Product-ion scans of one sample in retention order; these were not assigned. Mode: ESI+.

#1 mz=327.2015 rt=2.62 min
{"mz": [89.0583, 93.9921, 121.1006, 129.0039, 133.0853, 156.9967, 158.0296, 163.0079, 166.0034, 181.0171, 185.1652, 197.9726, 199.0317, 212.9819, 217.0504, 238.0166, 238.0333, 239.1559, 247.2123, 262.9975, 264.0312, 267.1416, 281.0003, 287.3309, 298.9984, 304.0847, 322.0244, 327.1993], "h": [100, 19, 25, 22, 97, 17, 22, 19, 19, 15, 16, 21, 23, 20, 24, 20, 17, 22, 28, 36, 27, 16, 34, 21, 18, 17, 17, 55]}

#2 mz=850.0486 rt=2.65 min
{"mz": [86.0946, 203.0553, 228.0036, 232.9831, 245.9410, 296.0941, 298.9007, 299.9238, 319.9286, 323.0172, 339.0122, 349.9964, 415.0782, 471.9684, 524.0665, 533.9948, 544.9756, 564.9526, 564.9882, 692.0838, 720.9236, 724.9285, 733.9172, 738.9545, 756.6134, 808.0032, 808.7287, 847.0521], "h": [13, 10, 10, 41, 10, 11, 12, 18, 15, 11, 10, 14, 13, 16, 10, 10, 10, 12, 11, 10, 10, 11, 10, 14, 12, 100, 11, 17]}

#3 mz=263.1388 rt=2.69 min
{"mz": [97.0905, 97.9913, 105.9990, 108.9125, 110.9758, 119.0858, 120.0816, 127.8860, 128.9896, 129.0681, 130.0499, 143.0940, 151.9713, 153.0906, 163.0031, 164.8902, 181.0921, 193.0032, 193.9336, 197.0434, 200.1437, 202.0350, 202.1057, 240.0310, 246.1447, 253.0416, 263.1408], "h": [8, 6, 9, 13, 14, 9, 14, 8, 8, 9, 19, 9, 11, 7, 7, 11, 13, 9, 9, 14, 9, 11, 6, 14, 5, 8, 100]}

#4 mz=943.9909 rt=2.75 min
{"mz": [156.0130, 177.0879, 184.9200, 207.0831, 244.8279, 256.1065, 326.9530, 334.8885, 392.9984, 396.9486, 413.4765, 436.8658, 493.0602, 500.5357, 511.9986, 569.8907, 593.8074, 619.3312, 628.9213, 703.3239, 742.5005, 754.1806, 787.4220, 790.9966, 818.9455, 856.7420, 940.9410, 943.9883], "h": [18, 25, 16, 19, 17, 18, 16, 16, 17, 16, 17, 15, 22, 15, 16, 19, 17, 19, 19, 16, 24, 16, 17, 17, 17, 17, 17, 100]}

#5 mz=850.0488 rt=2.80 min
{"mz": [80.9468, 167.9390, 175.9941, 246.9240, 254.9784, 267.1192, 294.9412, 306.1476, 331.2189, 353.9273, 368.9818, 385.0957, 454.9132, 520.4923, 558.8143, 581.9792, 611.9837, 616.9498, 673.0859, 717.8300, 726.4435, 734.9723, 765.3815, 784.3708, 808.0007, 809.0002, 810.0044, 836.2465], "h": [13, 12, 12, 15, 11, 13, 13, 12, 15, 13, 13, 12, 13, 12, 16, 13, 12, 11, 11, 16, 17, 12, 13, 13, 100, 35, 25, 15]}

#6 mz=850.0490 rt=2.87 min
{"mz": [156.0086, 192.9571, 235.1804, 248.9172, 250.9068, 299.9323, 343.4057, 357.9949, 373.9727, 415.1482, 426.7731, 469.9660, 483.9767, 491.0385, 543.8485, 570.2959, 583.9617, 589.8994, 629.5516, 651.8965, 689.7435, 718.8581, 725.8183, 799.6513, 807.9968, 809.0013, 828.6371, 850.0449], "h": [18, 17, 13, 15, 14, 31, 18, 16, 15, 13, 16, 15, 14, 15, 14, 14, 20, 14, 18, 15, 15, 14, 18, 15, 100, 31, 17, 15]}

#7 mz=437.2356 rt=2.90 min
{"mz": [84.0447, 110.0716, 116.0707, 120.0806, 131.0811, 139.9953, 140.9161, 152.1045, 189.0729, 195.0729, 229.1351, 247.0507, 258.0492, 265.1780, 274.1218, 309.1167, 314.7672, 322.1702, 336.1591, 350.9496, 358.1352, 371.6877, 383.9884, 399.1111, 434.6555, 435.1755, 435.2340, 437.2354], "h": [12, 4, 8, 4, 4, 4, 4, 4, 5, 5, 4, 5, 5, 4, 4, 4, 4, 5, 5, 4, 4, 9, 5, 4, 5, 7, 4, 100]}

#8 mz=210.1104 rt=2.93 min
{"mz": [80.9477, 108.9852, 116.9154, 121.0998, 125.0019, 128.0152, 131.9742, 133.1013, 140.0748, 142.9854, 146.1052, 149.0073, 150.0851, 172.0153, 174.0071, 183.0282, 191.0242, 191.0700, 191.0983, 204.0385, 210.1141], "h": [12, 8, 10, 6, 7, 12, 7, 13, 14, 8, 5, 4, 12, 15, 11, 15, 6, 13, 8, 12, 100]}

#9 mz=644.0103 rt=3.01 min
{"mz": [145.1899, 198.9554, 203.0522, 256.9633, 267.9760, 295.1239, 300.8863, 307.2230, 324.1937, 326.1947, 344.8038, 351.9940, 395.9724, 434.4465, 444.1751, 449.0612, 466.2036, 480.5810, 528.4880, 535.1059, 546.6332, 585.9719, 596.7458, 604.9414, 635.3021, 642.2166, 642.3192, 644.0111], "h": [15, 14, 14, 14, 18, 14, 14, 17, 18, 23, 14, 26, 16, 14, 15, 19, 14, 22, 18, 16, 16, 17, 23, 14, 15, 16, 18, 100]}

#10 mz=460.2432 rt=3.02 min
{"mz": [89.0653, 103.0388, 133.0917, 168.0637, 191.0868, 205.1959, 207.1245, 216.1279, 224.0704, 237.1300, 240.0101, 260.9724, 267.0991, 279.1321, 300.1198, 316.1166, 349.8817, 353.2191, 369.1860, 371.2220, 400.0146, 421.2730, 435.1689, 438.1835, 443.2141, 444.2006, 453.8492, 460.2491], "h": [22, 13, 16, 16, 18, 11, 33, 41, 13, 20, 18, 14, 13, 13, 21, 15, 12, 13, 12, 12, 12, 14, 15, 17, 26, 12, 16, 100]}

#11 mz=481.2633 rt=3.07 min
{"mz": [82.0647, 86.1022, 125.0586, 139.0052, 189.0954, 195.0189, 201.9628, 213.0378, 226.9575, 231.0342, 239.0636, 247.0821, 257.8794, 258.0695, 259.9834, 283.1503, 300.8896, 301.9768, 303.1663, 304.0155, 304.2144, 315.7298, 318.0658, 337.1364, 388.0887, 456.7453, 479.2206, 481.2650], "h": [3, 3, 3, 3, 4, 4, 4, 3, 3, 3, 5, 3, 4, 3, 4, 3, 3, 3, 4, 3, 5, 4, 3, 2, 4, 3, 4, 100]}

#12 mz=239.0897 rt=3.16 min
{"mz": [76.9286, 98.9796, 113.9694, 121.1002, 140.9578, 155.0071, 178.9983, 182.0843, 182.9882, 186.0005, 186.1091, 194.9868, 196.9749, 218.0588, 227.1353, 232.0278, 239.0887], "h": [6, 7, 7, 6, 4, 8, 4, 6, 4, 7, 10, 4, 6, 6, 7, 6, 100]}

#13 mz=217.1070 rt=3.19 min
{"mz": [76.0217, 84.9586, 102.9458, 129.0733, 129.9651, 135.8232, 135.8988, 136.9591, 141.0943, 156.0510, 157.0835, 158.9768, 161.0024, 165.0108, 168.0042, 173.0856, 182.9781, 191.0268, 194.9396, 195.0081, 196.9535, 200.0366, 200.9860, 201.0926, 211.0150, 213.9688, 217.1053], "h": [11, 28, 24, 28, 32, 37, 15, 37, 37, 36, 15, 28, 31, 48, 16, 27, 22, 43, 27, 36, 20, 28, 45, 31, 32, 42, 100]}

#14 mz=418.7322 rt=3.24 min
{"mz": [80.9499, 86.0956, 87.0988, 110.0746, 111.0759, 132.1017, 143.0934, 176.0833, 225.8911, 237.0523, 237.1221, 245.1912, 246.1938, 265.0787, 265.1378, 297.0421, 301.0873, 321.0741, 330.9349, 334.1860, 334.8416, 344.1503, 347.1365, 353.0914, 392.1528, 396.1481, 398.1023, 417.0876], "h": [12, 48, 12, 13, 11, 100, 15, 12, 14, 11, 12, 34, 15, 16, 15, 13, 13, 12, 12, 16, 14, 11, 15, 12, 21, 17, 13, 12]}

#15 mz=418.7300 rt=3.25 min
{"mz": [82.9471, 85.9848, 86.0973, 95.8766, 110.0735, 132.1023, 143.0018, 152.0800, 156.0817, 159.0969, 161.0688, 195.8891, 235.1189, 238.1254, 245.1859, 248.9574, 253.1317, 268.1102, 277.1914, 283.1414, 295.1955, 297.1349, 339.1856, 347.0665, 367.1177, 378.1437, 396.1411, 418.7355], "h": [10, 9, 100, 10, 21, 54, 9, 10, 14, 12, 9, 11, 16, 12, 18, 9, 9, 9, 9, 18, 8, 9, 10, 10, 11, 16, 17, 11]}

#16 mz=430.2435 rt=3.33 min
{"mz": [80.9520, 84.0858, 86.0943, 95.0853, 101.0258, 115.0376, 119.0201, 123.1161, 132.0609, 159.0640, 167.0579, 177.0036, 188.0741, 192.0335, 205.0521, 210.0817, 216.1247, 217.1310, 225.0464, 239.0947, 242.1409, 251.0560, 292.9995, 295.0404, 313.2036, 345.1443, 406.1170, 430.2390], "h": [7, 10, 6, 10, 7, 15, 7, 16, 7, 26, 7, 7, 7, 6, 7, 8, 79, 10, 8, 7, 14, 10, 9, 8, 7, 10, 10, 100]}

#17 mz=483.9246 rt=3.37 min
{"mz": [84.0805, 86.0973, 97.0625, 129.1497, 130.0641, 132.1036, 133.0666, 159.0883, 166.0587, 178.0986, 195.0875, 229.0752, 234.0404, 245.1898, 267.0527, 295.0594, 303.1242, 307.1142, 323.1755, 326.1387, 330.1299, 342.0664, 346.9983, 347.0941, 396.8579, 402.0910, 448.2520, 481.2220], "h": [15, 100, 19, 13, 21, 72, 17, 30, 17, 14, 28, 16, 13, 21, 16, 23, 16, 14, 13, 13, 21, 17, 17, 13, 13, 17, 17, 13]}

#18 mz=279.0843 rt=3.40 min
{"mz": [107.0831, 119.9184, 123.1144, 145.0505, 149.0499, 149.0949, 160.0714, 173.0093, 177.0460, 178.0458, 179.0114, 181.0919, 183.0191, 212.9804, 213.1162, 217.0841, 220.1017, 231.0829, 232.1305, 237.1119, 239.0393, 244.0231, 261.0716, 264.9776, 265.0633, 269.0743, 271.2690, 279.0868], "h": [14, 12, 19, 17, 10, 14, 8, 10, 12, 11, 22, 9, 9, 13, 15, 16, 15, 10, 11, 15, 11, 12, 56, 11, 14, 12, 18, 100]}

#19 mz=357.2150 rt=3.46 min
{"mz": [76.0194, 84.0779, 97.1014, 102.0894, 123.1151, 140.1425, 145.0488, 163.0898, 184.0565, 202.1040, 209.2621, 216.1182, 230.1375, 231.0476, 247.9635, 250.1514, 251.0734, 270.1677, 275.1514, 299.1447, 299.2473, 311.2466, 316.0787, 325.0135, 331.2170, 334.9514, 335.0417, 357.2155], "h": [13, 20, 19, 14, 22, 16, 13, 17, 13, 15, 15, 35, 17, 17, 12, 30, 12, 23, 18, 20, 17, 16, 16, 13, 17, 12, 16, 100]}

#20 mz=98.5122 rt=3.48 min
{"mz": [82.9949, 87.0025, 90.9417, 95.0099, 96.0086], "h": [5, 100, 5, 17, 57]}

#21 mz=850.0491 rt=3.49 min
{"mz": [144.0817, 177.0548, 192.8770, 193.0948, 197.0981, 210.0752, 227.9294, 250.0870, 257.9359, 291.9413, 335.7458, 343.1712, 362.9737, 376.1593, 386.1610, 478.0423, 482.1913, 496.1232, 644.0031, 649.3358, 661.8382, 664.3586, 778.4041, 784.8636, 799.7457, 808.0107, 809.0049, 847.6216], "h": [10, 9, 12, 10, 11, 9, 30, 8, 7, 8, 9, 8, 10, 7, 10, 8, 8, 7, 8, 10, 9, 9, 10, 9, 9, 100, 22, 10]}

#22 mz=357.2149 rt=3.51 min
{"mz": [81.0694, 84.0820, 123.1161, 126.0522, 142.0312, 143.0949, 144.0915, 145.0487, 156.1012, 159.0674, 179.1015, 202.1043, 216.1242, 228.1207, 229.0755, 239.1407, 242.9858, 250.1567, 250.9424, 254.9405, 263.1659, 267.9503, 278.0524, 295.1107, 298.2000, 336.1215, 342.1497, 357.2176], "h": [6, 6, 42, 5, 6, 15, 6, 8, 7, 26, 5, 21, 41, 9, 7, 5, 5, 80, 8, 5, 16, 5, 5, 5, 6, 6, 9, 100]}

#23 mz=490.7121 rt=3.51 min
{"mz": [85.0844, 86.0943, 110.0711, 129.0137, 130.0640, 167.1105, 199.0596, 202.0541, 207.0077, 239.1273, 272.1137, 324.1412, 334.1009, 340.1245, 346.1048, 346.9342, 358.6714, 373.0980, 382.7064, 396.1573, 415.1461, 415.4221, 434.6728, 435.2425, 436.1218, 468.1818, 483.7343, 490.7101], "h": [5, 8, 32, 5, 8, 5, 7, 6, 6, 5, 6, 7, 5, 8, 6, 6, 6, 5, 5, 5, 5, 8, 10, 6, 6, 8, 5, 100]}

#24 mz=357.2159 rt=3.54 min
{"mz": [84.9486, 123.1158, 143.0923, 145.0504, 156.1011, 159.0660, 202.1083, 216.1203, 217.1293, 250.1558, 263.1593, 315.1585, 339.2224, 357.2120], "h": [5, 25, 14, 11, 7, 19, 14, 18, 5, 100, 6, 4, 4, 61]}

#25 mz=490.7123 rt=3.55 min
{"mz": [85.0298, 86.0954, 132.0983, 137.0939, 155.0851, 168.0119, 176.0653, 213.0800, 230.8198, 245.1828, 255.1123, 292.8199, 295.0824, 297.1334, 298.0975, 302.1790, 308.1659, 313.0732, 314.2191, 319.1034, 325.0720, 368.1613, 402.7918, 414.1420, 421.0637, 462.2425, 467.8372, 490.7126], "h": [16, 13, 14, 13, 12, 13, 13, 14, 16, 13, 23, 15, 13, 15, 15, 16, 15, 13, 14, 26, 13, 13, 15, 19, 14, 17, 19, 100]}

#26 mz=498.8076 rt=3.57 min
{"mz": [84.0839, 123.0400, 135.1238, 154.1283, 183.9242, 184.0812, 203.1129, 216.1152, 226.0342, 273.1457, 284.1916, 291.9373, 301.1259, 310.8782, 322.1696, 324.7426, 342.1162, 353.9751, 383.7210, 392.2364, 395.0528, 415.0419, 428.4512, 456.4699, 491.9594, 495.7024, 496.1208, 498.8069], "h": [14, 26, 19, 13, 15, 11, 13, 11, 12, 13, 13, 11, 12, 12, 12, 15, 11, 14, 16, 15, 11, 12, 14, 12, 14, 15, 14, 100]}

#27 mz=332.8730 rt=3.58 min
{"mz": [79.0573, 81.0684, 101.0675, 106.9582, 115.0414, 123.1179, 143.0933, 145.0540, 156.0322, 159.0653, 182.9239, 184.1308, 190.1264, 202.1076, 203.1115, 216.1208, 225.0439, 228.1224, 229.0799, 235.1333, 250.1499, 251.8833, 261.8354, 271.1686, 288.8558, 288.9897, 331.1340, 331.2083], "h": [32, 23, 25, 19, 22, 41, 70, 25, 30, 52, 20, 46, 100, 99, 27, 81, 19, 26, 22, 21, 21, 26, 98, 25, 35, 27, 22, 48]}

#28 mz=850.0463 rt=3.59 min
{"mz": [84.0836, 135.0562, 149.9525, 153.9832, 175.0556, 198.1158, 200.1345, 209.0739, 226.9486, 232.9216, 245.9321, 248.9158, 282.8949, 302.8595, 309.1995, 346.8842, 382.9825, 464.9293, 508.2173, 519.5225, 523.9537, 653.4055, 712.5032, 793.4124, 808.0036, 808.9910, 809.9575, 840.3750], "h": [11, 12, 16, 10, 10, 9, 11, 11, 10, 11, 21, 19, 10, 12, 11, 12, 14, 11, 11, 11, 10, 11, 10, 13, 100, 35, 11, 12]}

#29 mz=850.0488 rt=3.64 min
{"mz": [84.0824, 122.0581, 175.0367, 183.9550, 227.9239, 231.1134, 245.9362, 265.9088, 316.1816, 339.9480, 359.9409, 368.0471, 415.8259, 438.2047, 469.4298, 481.7537, 515.3552, 548.1774, 586.7393, 627.9457, 650.4241, 661.1477, 693.0941, 725.0402, 807.5681, 807.9995, 808.9976, 809.9943], "h": [9, 9, 9, 12, 12, 9, 8, 10, 8, 9, 17, 9, 10, 10, 9, 9, 9, 11, 9, 8, 8, 9, 8, 10, 8, 100, 19, 16]}

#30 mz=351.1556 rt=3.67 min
{"mz": [93.0312, 119.0874, 144.1081, 146.0594, 147.0569, 148.0822, 154.8960, 163.0854, 164.1007, 171.0600, 176.0764, 190.0905, 191.0453, 205.1020, 206.1040, 207.1189, 208.1126, 215.1208, 218.0968, 228.9025, 241.1022, 245.0694, 277.0976, 277.1379, 293.1176, 305.2091, 310.9241, 318.0054], "h": [25, 24, 24, 26, 23, 34, 22, 47, 28, 26, 23, 53, 22, 100, 50, 30, 26, 21, 26, 21, 21, 25, 26, 22, 21, 21, 38, 27]}

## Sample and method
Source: Homo sapiens
Mass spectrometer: maXis 4G
Study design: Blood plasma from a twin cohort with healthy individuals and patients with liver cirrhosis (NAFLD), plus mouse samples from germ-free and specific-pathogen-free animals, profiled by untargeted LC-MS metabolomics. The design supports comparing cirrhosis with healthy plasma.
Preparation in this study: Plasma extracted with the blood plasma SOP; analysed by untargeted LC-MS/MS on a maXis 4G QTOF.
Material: blood plasma
Clinical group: healthy
Project: Nobel twin study blood plasma
